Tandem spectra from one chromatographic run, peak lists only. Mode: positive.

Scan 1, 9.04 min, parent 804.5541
413.2686[100]
184.0751[43]
414.2718[30]
804.5587[17]
146.9853[16]
621.4915[14]
415.2692[13]
465.1990[11]
599.4899[10]
746.4895[10]

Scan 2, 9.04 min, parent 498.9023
158.9645[100]
226.9542[89]
430.8603[26]
393.2150[25]
336.1584[24]
426.8501[20]
90.9760[18]
195.0594[18]
230.9336[17]
460.2543[17]

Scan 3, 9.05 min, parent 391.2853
149.0247[100]
319.1952[30]
304.8981[27]
181.0822[25]
389.2581[22]
164.2074[21]
269.0274[20]
319.1170[18]
222.9024[15]
150.0241[14]

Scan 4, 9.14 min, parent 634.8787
226.9547[100]
158.9662[42]
294.9427[25]
227.9590[24]
335.2723[20]
227.0246[17]
505.3850[17]
500.8184[16]
633.1733[14]
274.9155[13]

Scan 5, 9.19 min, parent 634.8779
226.9534[100]
294.9389[17]
408.8775[16]
158.9666[16]
363.2133[14]
225.8357[13]
354.8980[13]
344.8546[13]
135.0020[12]
228.9556[12]

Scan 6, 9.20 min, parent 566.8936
226.9529[100]
158.9650[33]
542.6502[26]
104.1136[19]
565.3054[19]
283.1165[17]
294.9445[17]
227.9642[17]
344.8509[17]
391.8586[15]

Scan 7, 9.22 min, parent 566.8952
226.9534[100]
158.9643[56]
193.0909[22]
390.8625[21]
294.9377[20]
188.0713[19]
520.5978[19]
542.9794[19]
251.1682[18]
323.8845[18]

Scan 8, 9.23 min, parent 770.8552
184.0735[100]
362.9273[43]
164.0128[38]
226.9521[37]
430.9207[28]
768.5408[21]
767.5549[20]
324.8953[18]
264.2632[16]
300.8665[16]

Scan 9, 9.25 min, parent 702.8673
226.9521[100]
362.9297[72]
184.0723[69]
491.7915[31]
402.8514[28]
618.7932[27]
520.8749[26]
391.1025[25]
265.2606[25]
330.8871[25]

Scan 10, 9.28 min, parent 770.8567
184.0742[100]
226.9534[62]
164.0109[36]
294.9411[35]
362.9288[28]
158.9682[25]
364.2229[22]
381.2976[20]
591.3848[20]
435.0137[18]

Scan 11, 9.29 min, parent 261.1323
175.0639[100]
189.0798[33]
112.9949[30]
147.0702[24]
146.0626[23]
133.0505[22]
235.9355[22]
188.0741[21]
177.0661[20]
170.9624[18]

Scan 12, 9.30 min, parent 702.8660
226.9523[100]
158.9657[41]
362.9224[33]
295.9434[19]
133.0826[18]
498.9318[17]
517.3154[17]
294.9377[16]
324.8881[16]
339.2924[16]

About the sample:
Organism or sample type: Homo sapiens
Acquired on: maXis
Study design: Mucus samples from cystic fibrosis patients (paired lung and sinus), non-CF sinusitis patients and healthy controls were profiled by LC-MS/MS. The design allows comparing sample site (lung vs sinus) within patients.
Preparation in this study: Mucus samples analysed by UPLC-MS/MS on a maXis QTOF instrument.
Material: sinus mucus
Title: CF sinusitis samples
Repository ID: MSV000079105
